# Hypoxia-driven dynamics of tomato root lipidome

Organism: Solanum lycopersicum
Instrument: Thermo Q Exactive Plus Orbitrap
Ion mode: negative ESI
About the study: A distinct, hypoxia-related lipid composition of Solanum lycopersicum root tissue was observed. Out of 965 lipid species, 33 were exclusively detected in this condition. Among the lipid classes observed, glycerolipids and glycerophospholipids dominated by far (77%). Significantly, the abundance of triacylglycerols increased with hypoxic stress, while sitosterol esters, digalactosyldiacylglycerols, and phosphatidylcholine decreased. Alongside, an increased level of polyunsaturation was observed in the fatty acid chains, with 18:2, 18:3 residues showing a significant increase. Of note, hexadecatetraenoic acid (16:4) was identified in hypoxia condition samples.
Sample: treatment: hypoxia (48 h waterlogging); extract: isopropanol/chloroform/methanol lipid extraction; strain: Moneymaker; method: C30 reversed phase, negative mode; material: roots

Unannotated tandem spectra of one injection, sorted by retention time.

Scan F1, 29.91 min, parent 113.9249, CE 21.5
#m/e	Intensity
57.0330	3
59.0485	6
68.9942	100
69.9975	94
97.9296	3
113.9248	20

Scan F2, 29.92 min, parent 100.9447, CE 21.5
#m/e	Intensity
99.9242	35
100.9245	51
100.9321	100
100.9446	98
101.0231	3

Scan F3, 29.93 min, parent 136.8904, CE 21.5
#m/e	Intensity
62.0867	2
90.0438	2
93.0331	11
93.0444	7
103.9737	2
104.1439	2
132.8728	2
136.8905	100

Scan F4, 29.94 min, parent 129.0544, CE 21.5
#m/e	Intensity
61.9868	43
71.0197	64
71.0237	100
85.0277	82

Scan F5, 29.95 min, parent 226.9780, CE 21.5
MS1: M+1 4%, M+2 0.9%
#m/e	Intensity
68.9942	7
112.9842	100

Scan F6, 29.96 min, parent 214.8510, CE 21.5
#m/e	Intensity
182.8591	100
214.8490	20

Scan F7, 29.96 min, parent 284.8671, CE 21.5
#m/e	Intensity
112.9842	15
158.8892	9
252.8769	100
284.8672	4

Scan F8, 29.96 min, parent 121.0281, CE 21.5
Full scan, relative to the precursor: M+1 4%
#m/e	Intensity
61.9867	2
69.9372	5
69.9414	23
121.0281	100

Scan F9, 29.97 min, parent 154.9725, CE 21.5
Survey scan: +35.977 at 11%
#m/e	Intensity
58.9899	11
60.9856	24
68.9942	19
112.9842	100

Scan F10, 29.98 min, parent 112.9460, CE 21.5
#m/e	Intensity
68.9942	100

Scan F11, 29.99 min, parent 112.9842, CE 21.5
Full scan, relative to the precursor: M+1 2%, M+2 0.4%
#m/e	Intensity
68.9942	100
112.9842	10

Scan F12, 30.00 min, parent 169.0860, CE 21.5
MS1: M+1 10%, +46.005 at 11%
#m/e	Intensity
65.0820	4
71.0485	12
97.0649	6
99.0290	5
125.0957	100
134.8638	7
134.8933	7
169.0860	42

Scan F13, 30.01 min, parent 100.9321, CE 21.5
#m/e	Intensity
79.0467	3
100.9321	100

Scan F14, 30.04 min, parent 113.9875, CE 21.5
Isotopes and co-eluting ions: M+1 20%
#m/e	Intensity
59.0486	3
68.9942	100
69.9976	81
113.9876	19

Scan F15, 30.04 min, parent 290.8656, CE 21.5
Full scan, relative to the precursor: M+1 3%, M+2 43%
#m/e	Intensity
164.8880	9
258.8756	100
290.8655	3

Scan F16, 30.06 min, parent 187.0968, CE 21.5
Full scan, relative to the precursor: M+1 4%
#m/e	Intensity
55.0328	2
75.9444	3
107.8784	2
109.0582	2
115.9195	3
125.0959	47
142.8970	8
143.8976	11
158.8916	14
159.8931	17
187.0968	100

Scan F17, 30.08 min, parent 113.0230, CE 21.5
#m/e	Intensity
68.9942	100

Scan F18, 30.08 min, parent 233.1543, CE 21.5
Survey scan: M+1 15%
#m/e	Intensity
58.0744	2
83.0487	2
112.9841	11
138.9987	30
158.8923	2
158.9319	2
164.8805	1
165.0188	2
188.9410	3
200.9392	6
201.8802	3
201.9401	7
233.1543	100

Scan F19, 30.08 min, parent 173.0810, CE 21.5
#m/e	Intensity
59.0123	7
61.9868	5
78.9531	9
111.0802	55
112.9844	19
118.8573	5
123.1544	5
129.8779	11
156.8937	5
173.0810	100

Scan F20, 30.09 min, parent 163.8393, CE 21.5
#m/e	Intensity
68.9886	3
78.9332	4
120.0443	6
148.8082	4
163.8394	100

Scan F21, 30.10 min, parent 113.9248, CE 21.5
#m/e	Intensity
57.0330	4
59.0486	5
68.9942	100
69.9975	86
97.9300	4
113.9249	22

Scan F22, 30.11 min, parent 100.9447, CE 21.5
#m/e	Intensity
66.0597	3
76.8827	3
95.8848	3
100.9446	100

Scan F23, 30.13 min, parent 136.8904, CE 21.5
#m/e	Intensity
93.0331	14
93.0443	14
136.8904	100

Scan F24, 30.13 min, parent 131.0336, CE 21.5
#m/e	Intensity
85.0646	51
87.0436	100
99.9242	42
102.8608	24
106.9150	25
113.9251	61
131.0340	48

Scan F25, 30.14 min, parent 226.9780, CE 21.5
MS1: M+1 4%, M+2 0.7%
#m/e	Intensity
68.9942	8
112.9841	100

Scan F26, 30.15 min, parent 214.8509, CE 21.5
#m/e	Intensity
182.8589	100
214.8491	19

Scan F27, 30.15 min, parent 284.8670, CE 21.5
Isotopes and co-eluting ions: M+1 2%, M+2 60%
#m/e	Intensity
112.9840	16
158.8891	9
252.8768	100
284.8671	3

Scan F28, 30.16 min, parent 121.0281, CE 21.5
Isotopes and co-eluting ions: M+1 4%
#m/e	Intensity
64.8838	3
69.9378	5
69.9419	25
94.0285	3
113.0134	2
121.0281	100

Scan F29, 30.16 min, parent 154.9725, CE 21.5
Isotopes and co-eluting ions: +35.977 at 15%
#m/e	Intensity
58.9899	13
60.9856	32
68.9942	18
111.0803	3
112.9841	100

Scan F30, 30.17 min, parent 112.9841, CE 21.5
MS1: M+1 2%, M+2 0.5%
#m/e	Intensity
68.9942	100
112.9842	9

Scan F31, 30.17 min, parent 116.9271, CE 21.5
#m/e	Intensity
70.8969	2
73.0279	2
99.9243	10
100.9246	1
116.9271	100

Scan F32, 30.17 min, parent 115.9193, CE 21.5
#m/e	Intensity
73.0280	1
99.9243	14
100.9243	1
115.9193	100

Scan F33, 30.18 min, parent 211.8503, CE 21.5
#m/e	Intensity
118.9226	3
179.8583	100
180.8582	34
211.8483	16

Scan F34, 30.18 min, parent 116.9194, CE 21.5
#m/e	Intensity
70.9547	15
73.0279	15
99.9243	100
100.9244	11

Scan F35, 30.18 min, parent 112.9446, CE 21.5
#m/e	Intensity
68.9942	100

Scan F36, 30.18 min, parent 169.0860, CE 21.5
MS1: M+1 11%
#m/e	Intensity
56.0550	4
57.8938	5
71.0485	8
108.1000	6
125.0596	8
125.0959	100
134.8639	7
169.0861	47

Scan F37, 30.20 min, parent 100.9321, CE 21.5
#m/e	Intensity
99.9242	29
100.9244	49
100.9321	100
100.9446	98
101.0226	3

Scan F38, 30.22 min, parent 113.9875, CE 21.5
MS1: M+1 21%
#m/e	Intensity
59.0485	6
68.9942	100
69.9975	84
113.9873	17

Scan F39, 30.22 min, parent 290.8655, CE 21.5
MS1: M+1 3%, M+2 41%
#m/e	Intensity
164.8877	11
258.8755	100

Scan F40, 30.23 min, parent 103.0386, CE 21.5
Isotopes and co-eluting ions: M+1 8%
#m/e	Intensity
57.0331	100
59.0487	23
61.9867	12
65.0919	7
103.0385	20

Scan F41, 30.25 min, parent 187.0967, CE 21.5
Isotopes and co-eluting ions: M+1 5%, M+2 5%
#m/e	Intensity
56.9145	2
99.9242	5
115.9193	5
125.0959	42
142.8969	13
143.8977	16
158.8918	15
159.8927	21
187.0968	100

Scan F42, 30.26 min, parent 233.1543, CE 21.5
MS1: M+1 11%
#m/e	Intensity
57.9778	1
70.9504	3
70.9544	4
83.0487	3
95.9928	1
112.9844	9
113.9579	2
138.9987	27
144.9514	2
146.0718	1
159.8927	2
188.9420	4
200.9391	6
201.8793	4
201.9402	7
233.1543	100

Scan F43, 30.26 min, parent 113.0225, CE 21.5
#m/e	Intensity
68.9942	100

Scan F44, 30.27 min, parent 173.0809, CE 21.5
#m/e	Intensity
59.0122	11
76.9572	8
78.9529	15
111.0801	56
112.9841	22
129.0553	5
129.8777	7
173.0809	100

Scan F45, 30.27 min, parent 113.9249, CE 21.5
#m/e	Intensity
59.0486	6
68.9942	100
69.9976	81
113.9247	24

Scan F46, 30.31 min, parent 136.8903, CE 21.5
#m/e	Intensity
58.9393	2
93.0331	15
93.0441	10
127.9229	2
136.8904	100

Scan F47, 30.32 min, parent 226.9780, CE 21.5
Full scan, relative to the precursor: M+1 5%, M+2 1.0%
#m/e	Intensity
68.9941	7
112.9841	100

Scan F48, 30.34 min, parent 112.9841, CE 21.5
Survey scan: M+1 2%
#m/e	Intensity
68.9942	100
69.8774	3
112.9842	10

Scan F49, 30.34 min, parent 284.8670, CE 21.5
#m/e	Intensity
69.9385	5
69.9429	8
112.9841	15
158.8895	9
252.8768	100
284.8668	3

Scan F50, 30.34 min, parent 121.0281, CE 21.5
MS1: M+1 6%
#m/e	Intensity
55.1249	2
55.6244	2
64.2475	2
69.3523	2
70.2519	19
94.0282	3
106.3364	2
121.0281	100

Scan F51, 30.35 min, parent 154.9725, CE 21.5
#m/e	Intensity
58.9899	10
60.9855	31
68.9942	16
112.9841	100

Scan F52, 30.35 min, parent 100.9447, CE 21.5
#m/e	Intensity
99.9242	36
100.9245	54
100.9321	100
100.9446	98
101.0226	3

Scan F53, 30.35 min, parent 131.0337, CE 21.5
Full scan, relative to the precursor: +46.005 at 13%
#m/e	Intensity
53.9384	26
85.0643	74
87.0435	100
93.1294	29
99.9244	59
113.9247	100
115.0725	28
131.0338	71

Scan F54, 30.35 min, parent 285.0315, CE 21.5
#m/e	Intensity
70.9925	7
112.9841	17
158.8891	9
252.8769	100

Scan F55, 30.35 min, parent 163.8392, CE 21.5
#m/e	Intensity
53.9577	5
61.9597	4
120.0443	7
163.8393	100

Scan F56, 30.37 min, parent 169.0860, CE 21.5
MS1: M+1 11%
#m/e	Intensity
70.9134	14
70.9176	10
71.0485	6
83.0483	4
85.9268	4
106.9421	4
125.0958	100
126.0993	4
134.8635	8
134.8927	7
169.0859	37

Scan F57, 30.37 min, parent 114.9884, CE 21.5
#m/e	Intensity
68.9942	100
89.8969	6
97.9298	14
99.9244	34

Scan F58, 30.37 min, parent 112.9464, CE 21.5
#m/e	Intensity
68.9942	100

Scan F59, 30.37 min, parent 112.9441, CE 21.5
#m/e	Intensity
68.9942	100

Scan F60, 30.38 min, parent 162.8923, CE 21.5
#m/e	Intensity
118.9913	7
119.0482	4
138.1717	3
162.8926	100
